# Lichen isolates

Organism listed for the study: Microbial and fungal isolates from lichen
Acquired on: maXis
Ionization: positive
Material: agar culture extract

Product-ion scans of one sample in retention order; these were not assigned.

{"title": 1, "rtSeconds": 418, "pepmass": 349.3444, "peak_mz": [294.849, 120.083, 122.069, 308.947, 341.922, 269.048, 288.957, 150.025, 247.027, 338.176, 232.883, 147.880, 316.318, 133.962], "ab": [999, 983, 921, 889, 874, 858, 827, 811, 764, 718, 686, 655, 655, 640]}

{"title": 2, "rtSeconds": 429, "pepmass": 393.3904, "peak_mz": [355.874, 149.063, 201.124, 338.208, 319.685, 354.678, 345.678, 391.176, 141.102, 151.094, 229.116, 112.072, 132.103, 316.166], "ab": [999, 980, 980, 980, 926, 908, 890, 890, 872, 872, 872, 853, 835, 835]}

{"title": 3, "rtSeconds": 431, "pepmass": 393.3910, "peak_mz": [248.003, 201.125, 244.895, 256.979, 101.134, 175.058, 383.668, 189.101, 309.112, 356.689, 363.183, 229.151, 268.141, 213.174], "ab": [999, 985, 767, 767, 753, 753, 739, 710, 710, 710, 695, 681, 666, 637]}

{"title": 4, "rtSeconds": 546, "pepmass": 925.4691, "peak_mz": [922.013, 923.018, 789.992, 585.214, 535.200, 921.529, 814.235, 811.183, 856.381, 730.416, 921.414, 351.954, 361.016, 759.739], "ab": [999, 228, 142, 76, 69, 68, 64, 63, 63, 61, 61, 59, 58, 58]}

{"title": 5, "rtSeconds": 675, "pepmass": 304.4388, "peak_mz": [51.046, 237.123, 264.999, 227.884, 193.937, 302.262, 104.078, 288.699, 156.109, 107.086, 112.969, 226.900, 97.957, 105.065], "ab": [999, 870, 838, 822, 774, 774, 758, 758, 725, 709, 709, 709, 693, 677]}

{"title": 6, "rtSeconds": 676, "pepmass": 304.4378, "peak_mz": [256.261, 302.266, 122.081, 115.956, 260.213, 302.924, 269.706, 278.874, 287.122, 162.911, 208.137, 298.882, 195.778, 259.934], "ab": [999, 963, 903, 722, 638, 626, 590, 590, 590, 578, 578, 554, 542, 506]}

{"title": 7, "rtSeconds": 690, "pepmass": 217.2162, "peak_mz": [173.869, 175.125, 108.098, 130.016, 128.950, 118.948, 145.072], "ab": [999, 999, 978, 893, 871, 851, 744]}

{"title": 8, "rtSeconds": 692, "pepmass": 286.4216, "peak_mz": [268.264, 106.086, 269.271, 140.127, 161.139, 209.250, 84.985, 284.861, 107.045, 268.310, 155.079, 270.276, 102.101, 232.097], "ab": [999, 179, 117, 96, 92, 92, 90, 88, 78, 76, 74, 74, 72, 72]}

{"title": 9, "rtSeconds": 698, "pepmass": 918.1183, "peak_mz": [677.966, 804.313, 813.674, 768.062, 202.235, 817.720, 544.975, 906.705, 107.964, 659.178, 858.781, 789.995], "ab": [999, 712, 712, 599, 537, 537, 512, 487, 475, 462, 462, 450]}

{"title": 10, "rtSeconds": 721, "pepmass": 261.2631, "peak_mz": [85.994, 165.990, 207.878, 164.918, 212.891, 218.090, 109.003, 146.170, 245.074, 180.949, 133.974], "ab": [999, 999, 892, 749, 732, 732, 678, 678, 678, 660, 624]}

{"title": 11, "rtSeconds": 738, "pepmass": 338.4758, "peak_mz": [239.163, 122.058, 228.171, 213.146, 336.219, 300.813, 238.769, 274.985, 133.102, 166.844], "ab": [999, 765, 636, 623, 610, 571, 558, 558, 532, 506]}

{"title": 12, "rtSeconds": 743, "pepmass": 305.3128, "peak_mz": [144.075, 211.068, 263.908, 280.868, 285.346, 283.842, 218.916, 263.984, 192.939, 188.127, 208.883, 117.072, 228.881, 261.832], "ab": [999, 830, 796, 796, 779, 745, 711, 711, 694, 677, 677, 660, 660, 660]}

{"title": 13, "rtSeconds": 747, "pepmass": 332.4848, "peak_mz": [284.295, 285.300, 118.086, 293.116, 220.187, 138.114, 188.953, 220.834, 314.296, 187.931, 283.249, 239.092, 271.800, 216.000], "ab": [999, 368, 259, 255, 230, 221, 221, 213, 213, 209, 209, 201, 201, 196]}

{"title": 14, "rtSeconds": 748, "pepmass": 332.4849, "peak_mz": [284.295, 285.293, 330.232, 88.079, 252.281, 272.898, 299.204, 314.307, 111.968, 98.940, 122.079, 237.928, 62.889, 204.990], "ab": [999, 187, 171, 163, 145, 129, 127, 124, 119, 116, 116, 116, 113, 108]}

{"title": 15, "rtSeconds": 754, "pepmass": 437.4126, "peak_mz": [321.341, 168.111, 242.844, 270.283, 336.179, 312.844, 394.862, 245.079, 421.361, 288.919, 350.785, 422.361], "ab": [999, 937, 895, 895, 895, 854, 833, 812, 812, 791, 750, 583]}

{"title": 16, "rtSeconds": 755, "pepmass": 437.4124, "peak_mz": [417.387, 435.233, 402.418, 420.825, 252.859, 252.802, 371.145, 397.027, 419.345, 257.132, 415.077, 274.806, 281.820, 136.063], "ab": [999, 967, 918, 806, 757, 725, 725, 725, 693, 677, 677, 661, 661, 644]}

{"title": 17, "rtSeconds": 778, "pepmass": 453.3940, "peak_mz": [237.145, 49.062, 191.110, 352.177, 342.296, 450.742, 320.860, 407.142, 239.163, 435.359, 451.063, 381.160], "ab": [999, 948, 879, 775, 724, 724, 689, 672, 655, 638, 638, 620]}

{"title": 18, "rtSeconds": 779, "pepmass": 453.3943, "peak_mz": [239.162, 384.863, 378.910, 234.992, 358.132, 214.024, 332.896, 237.105, 377.799, 353.171, 386.978, 417.022, 311.257], "ab": [999, 204, 185, 174, 170, 163, 155, 151, 151, 140, 136, 132, 106]}

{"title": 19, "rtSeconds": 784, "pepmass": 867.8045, "peak_mz": [453.167, 454.169, 455.166], "ab": [999, 236, 113]}

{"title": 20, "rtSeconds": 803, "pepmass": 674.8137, "peak_mz": [533.457, 534.456, 388.792, 311.258, 297.246, 535.465, 403.040, 375.208, 437.196, 105.063, 226.957, 529.998, 125.132, 305.914], "ab": [999, 319, 133, 129, 113, 109, 104, 102, 100, 89, 89, 89, 87, 87]}

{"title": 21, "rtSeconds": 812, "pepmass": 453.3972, "peak_mz": [292.259, 219.751, 407.164, 176.100, 279.881, 300.801, 313.269, 237.159, 300.694, 373.343, 391.026, 133.979, 389.175, 165.000], "ab": [999, 899, 879, 859, 859, 859, 859, 839, 819, 819, 819, 779, 779, 759]}

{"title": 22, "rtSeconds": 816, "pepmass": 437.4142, "peak_mz": [421.355, 383.317, 370.032, 374.220, 434.393, 168.030, 390.829, 392.057, 188.087, 357.355, 191.905, 271.018, 294.099, 369.267], "ab": [999, 814, 789, 617, 604, 580, 580, 580, 555, 555, 543, 530, 530, 530]}

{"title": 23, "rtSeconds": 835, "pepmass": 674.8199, "peak_mz": [533.454, 534.461, 150.181, 360.762, 437.317, 106.050, 280.270, 338.754, 455.312, 533.680, 673.234, 221.136, 513.488, 121.100], "ab": [999, 171, 81, 80, 74, 73, 71, 67, 64, 63, 63, 61, 61, 60]}

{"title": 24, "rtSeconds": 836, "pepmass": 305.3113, "peak_mz": [303.140, 266.925, 71.005, 280.865, 172.861, 132.988, 302.864, 262.864, 305.314, 216.902, 303.224, 263.900, 281.915, 242.886], "ab": [999, 337, 303, 292, 275, 269, 269, 264, 230, 225, 225, 219, 219, 213]}

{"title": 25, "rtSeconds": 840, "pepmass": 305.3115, "peak_mz": [210.263, 293.229, 283.900, 194.117, 199.181, 292.878, 113.094, 234.120, 242.843, 177.919, 280.873, 149.008, 303.222, 207.873], "ab": [999, 913, 896, 861, 844, 844, 775, 758, 741, 724, 724, 689, 637, 620]}

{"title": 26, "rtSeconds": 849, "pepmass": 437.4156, "peak_mz": [421.363, 303.122, 303.209, 301.290, 224.072, 318.125, 188.092, 369.090, 177.088, 179.090, 337.125, 307.155, 141.967, 370.360], "ab": [999, 986, 703, 678, 641, 629, 616, 604, 567, 555, 555, 530, 518, 518]}

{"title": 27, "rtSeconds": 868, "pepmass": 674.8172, "peak_mz": [533.458, 534.462, 455.321, 266.249, 535.463, 627.416, 387.187, 114.099, 311.274, 458.123, 535.516, 135.119, 311.155, 451.766], "ab": [999, 609, 98, 86, 84, 69, 65, 61, 61, 60, 55, 54, 54, 54]}

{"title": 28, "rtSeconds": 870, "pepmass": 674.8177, "peak_mz": [533.457, 534.457, 535.462, 536.465, 219.244, 135.119, 588.532, 643.445, 311.267, 609.276, 433.264, 111.119, 121.109, 136.118], "ab": [999, 322, 158, 83, 80, 76, 76, 70, 66, 66, 64, 63, 60, 60]}

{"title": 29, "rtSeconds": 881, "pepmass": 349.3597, "peak_mz": [301.187, 347.261, 222.070, 183.029, 347.178, 149.015, 333.232, 195.113, 102.128, 279.109, 307.259], "ab": [999, 815, 783, 766, 716, 699, 683, 649, 599, 599, 549]}

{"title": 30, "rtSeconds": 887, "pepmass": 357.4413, "peak_mz": [315.156, 267.231, 151.070, 280.074, 284.128, 287.853, 220.929, 299.163, 118.041, 351.768], "ab": [999, 486, 442, 407, 380, 371, 345, 345, 318, 309]}

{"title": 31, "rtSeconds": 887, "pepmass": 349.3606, "peak_mz": [306.978, 347.244, 292.003, 251.158, 264.011, 347.215, 212.012, 306.250, 279.904], "ab": [999, 943, 777, 758, 758, 740, 721, 721, 647]}

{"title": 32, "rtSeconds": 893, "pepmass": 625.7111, "peak_mz": [448.265, 582.129, 299.262, 492.187, 307.867, 145.061, 350.868, 529.783, 606.518, 265.999, 381.277, 622.161, 294.951, 375.197], "ab": [999, 777, 761, 761, 729, 698, 666, 666, 666, 618, 603, 587, 571, 571]}

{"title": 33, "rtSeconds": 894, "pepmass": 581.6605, "peak_mz": [203.179, 480.236, 392.190, 125.136, 523.428, 149.020, 579.693, 570.726, 246.103, 490.943, 135.080, 337.144, 186.086, 270.277], "ab": [999, 851, 819, 786, 770, 737, 737, 720, 704, 704, 688, 688, 671, 671]}

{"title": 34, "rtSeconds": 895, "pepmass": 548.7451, "peak_mz": [219.177, 270.280, 271.279, 527.995, 275.186, 536.990, 506.845, 278.135, 286.275, 65.993, 96.034, 170.003, 220.177, 260.161], "ab": [999, 925, 262, 136, 134, 129, 119, 114, 111, 109, 109, 109, 106, 106]}

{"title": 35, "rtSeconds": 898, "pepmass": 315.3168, "peak_mz": [171.005, 255.143, 313.219, 295.078, 158.965, 303.234, 249.046, 165.163, 313.285, 190.886, 269.872, 313.101], "ab": [999, 812, 653, 626, 586, 559, 546, 533, 533, 519, 519, 373]}

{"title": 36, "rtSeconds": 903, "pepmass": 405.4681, "peak_mz": [403.344, 319.265, 254.003, 203.826, 337.132, 403.268, 351.322, 292.118, 311.308, 402.825], "ab": [999, 912, 890, 825, 803, 803, 782, 760, 760, 760]}

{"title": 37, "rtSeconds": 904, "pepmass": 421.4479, "peak_mz": [419.176, 184.989, 303.969, 146.977, 64.057, 216.928, 221.068, 225.083, 158.100, 395.218, 413.247, 417.945, 163.146, 347.262], "ab": [999, 356, 342, 328, 308, 301, 301, 287, 274, 274, 274, 267, 260, 260]}

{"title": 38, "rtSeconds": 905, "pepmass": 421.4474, "peak_mz": [419.186, 146.987, 321.144, 221.047, 257.085, 290.892, 318.984, 274.751, 306.106, 361.215, 359.172, 120.970, 281.250, 360.176], "ab": [999, 401, 346, 239, 234, 234, 234, 230, 216, 216, 212, 207, 198, 194]}

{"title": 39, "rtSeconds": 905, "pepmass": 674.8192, "peak_mz": [533.457, 534.459, 535.457, 121.100, 135.117, 284.285, 125.098, 488.323, 297.190, 570.036, 329.168, 123.117, 111.119, 333.187], "ab": [999, 743, 295, 224, 160, 116, 114, 114, 107, 107, 105, 103, 91, 91]}

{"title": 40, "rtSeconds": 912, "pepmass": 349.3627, "peak_mz": [144.093, 241.194, 244.017, 281.900, 111.037, 209.227, 205.143, 282.910, 323.226], "ab": [999, 832, 832, 832, 758, 740, 685, 685, 685]}

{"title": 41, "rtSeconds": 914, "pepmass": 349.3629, "peak_mz": [307.265, 141.130, 347.260, 47.987, 294.154, 230.204, 227.155, 292.787, 259.867, 250.022, 347.194], "ab": [999, 787, 757, 727, 727, 696, 666, 666, 620, 545, 545]}

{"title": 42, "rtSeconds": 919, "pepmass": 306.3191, "peak_mz": [149.023, 231.818, 290.268, 253.254, 111.083, 163.150, 139.109, 89.905, 279.719, 204.220, 229.190, 149.133, 291.091, 196.975], "ab": [999, 743, 717, 679, 615, 602, 589, 576, 576, 538, 538, 525, 512, 500]}

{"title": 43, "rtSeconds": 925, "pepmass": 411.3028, "peak_mz": [310.863, 238.229, 274.946, 373.157, 297.047, 375.228, 401.039, 339.101, 369.293, 313.218, 359.218, 409.219, 274.141, 371.165], "ab": [999, 982, 982, 948, 931, 914, 864, 847, 847, 829, 796, 796, 779, 762]}

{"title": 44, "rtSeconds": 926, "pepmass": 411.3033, "peak_mz": [251.183, 394.953, 304.969, 143.941, 188.062, 312.810, 396.398, 115.040, 409.170, 329.111, 344.217, 300.828, 361.284, 409.263], "ab": [999, 982, 930, 896, 896, 896, 879, 861, 861, 844, 844, 810, 810, 810]}

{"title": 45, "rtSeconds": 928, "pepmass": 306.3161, "peak_mz": [149.020, 303.158, 167.027, 172.121, 275.054, 132.099, 200.877, 272.247, 207.187, 252.148, 151.050], "ab": [999, 315, 243, 238, 233, 228, 213, 208, 204, 184, 179]}

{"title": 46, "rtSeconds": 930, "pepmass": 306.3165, "peak_mz": [149.026, 103.905, 114.020, 287.235, 177.170, 148.077, 167.027, 177.064, 189.169, 101.851, 181.948, 298.145, 304.157, 239.163], "ab": [999, 435, 435, 397, 374, 351, 343, 328, 313, 305, 305, 305, 282, 275]}

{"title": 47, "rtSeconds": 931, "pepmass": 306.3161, "peak_mz": [149.022, 88.036, 195.814, 263.894, 262.271, 150.030, 255.881, 216.887, 264.273, 175.113, 121.115, 213.205, 265.208, 220.997], "ab": [999, 327, 327, 327, 268, 262, 262, 250, 250, 244, 226, 220, 220, 208]}

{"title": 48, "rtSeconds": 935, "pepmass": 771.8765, "peak_mz": [498.917, 372.152, 158.963, 668.998, 671.368, 566.888, 636.882, 658.392, 541.858, 563.558, 265.958], "ab": [999, 956, 892, 871, 871, 807, 786, 786, 765, 765, 744]}

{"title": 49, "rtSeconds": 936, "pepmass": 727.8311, "peak_mz": [685.436, 185.094, 245.149, 262.871, 618.749, 145.011, 424.009, 717.675, 140.140, 629.820, 523.721, 291.215, 449.219, 652.396], "ab": [999, 753, 753, 738, 707, 676, 676, 676, 661, 661, 646, 615, 615, 615]}

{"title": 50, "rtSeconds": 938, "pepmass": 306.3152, "peak_mz": [149.023, 204.103, 300.814, 246.772, 280.867, 178.123, 184.972, 48.963, 128.958, 278.893, 190.864, 274.761], "ab": [999, 300, 270, 258, 253, 247, 247, 241, 229, 217, 211, 206]}

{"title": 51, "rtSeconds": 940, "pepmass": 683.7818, "peak_mz": [515.220, 141.010, 646.077, 226.947, 531.897, 120.971, 259.180, 607.994, 346.799, 641.054, 299.259, 598.800, 225.223, 391.217], "ab": [999, 963, 963, 928, 910, 892, 874, 874, 856, 820, 803, 803, 767, 767]}

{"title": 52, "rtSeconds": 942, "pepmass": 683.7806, "peak_mz": [456.765, 530.838, 553.956, 160.116, 229.110, 470.725, 612.344, 587.205, 656.915, 135.114, 246.124, 255.175, 665.454, 681.264], "ab": [999, 913, 827, 809, 809, 809, 809, 775, 775, 741, 723, 689, 689, 689]}

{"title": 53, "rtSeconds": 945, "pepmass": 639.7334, "peak_mz": [495.449, 553.297, 347.170, 294.232, 185.078, 624.497, 243.131, 357.150, 548.836, 554.309, 276.145, 285.235, 425.936, 259.119], "ab": [999, 774, 676, 607, 578, 578, 568, 529, 529, 529, 519, 519, 509, 480]}

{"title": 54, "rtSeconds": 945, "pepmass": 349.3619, "peak_mz": [311.200, 253.031, 236.130, 221.095, 153.999, 119.018, 259.240, 140.116, 275.887, 309.077, 347.170, 347.262], "ab": [999, 770, 671, 642, 628, 614, 614, 571, 571, 557, 514, 514]}

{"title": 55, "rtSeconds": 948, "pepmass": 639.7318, "peak_mz": [226.952, 549.718, 233.979, 487.375, 122.893, 634.784, 245.966, 363.212, 115.089, 163.066, 219.158, 261.016, 625.279, 200.100], "ab": [999, 888, 840, 824, 793, 793, 777, 777, 761, 730, 713, 713, 713, 650]}

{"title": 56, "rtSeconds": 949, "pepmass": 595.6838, "peak_mz": [301.135, 303.145, 509.265, 469.740, 199.090, 298.309, 410.898, 549.448, 557.673, 558.453, 320.822, 170.801, 315.169, 195.082], "ab": [999, 924, 824, 799, 774, 762, 662, 624, 624, 624, 599, 587, 587, 574]}

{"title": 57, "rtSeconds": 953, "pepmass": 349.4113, "peak_mz": [241.194, 297.930, 341.129, 261.168, 266.296, 309.159, 153.882, 214.932, 216.888, 217.079, 304.176, 148.967, 54.003, 304.072], "ab": [999, 982, 982, 963, 908, 908, 890, 890, 890, 872, 872, 836, 818, 818]}

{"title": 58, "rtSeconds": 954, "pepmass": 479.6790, "peak_mz": [461.427, 462.428, 422.362, 463.424, 477.424, 225.144, 477.313, 281.255, 340.655, 100.966, 125.112, 135.120, 249.226, 205.011], "ab": [999, 344, 296, 286, 286, 267, 257, 247, 247, 238, 233, 233, 233, 213]}

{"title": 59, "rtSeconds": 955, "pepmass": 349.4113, "peak_mz": [309.110, 246.832, 311.286, 117.060, 301.299, 123.869, 229.057, 290.327, 343.946, 318.024, 84.964, 224.094, 126.874, 208.037], "ab": [999, 872, 723, 620, 620, 585, 585, 574, 574, 563, 528, 528, 516, 516]}

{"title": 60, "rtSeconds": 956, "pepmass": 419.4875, "peak_mz": [349.236, 350.263, 333.168, 360.114, 147.118, 216.915, 171.059, 364.895, 263.172, 402.800, 149.023, 185.886, 196.182, 377.682], "ab": [999, 933, 622, 575, 556, 537, 490, 490, 462, 424, 415, 405, 405, 386]}
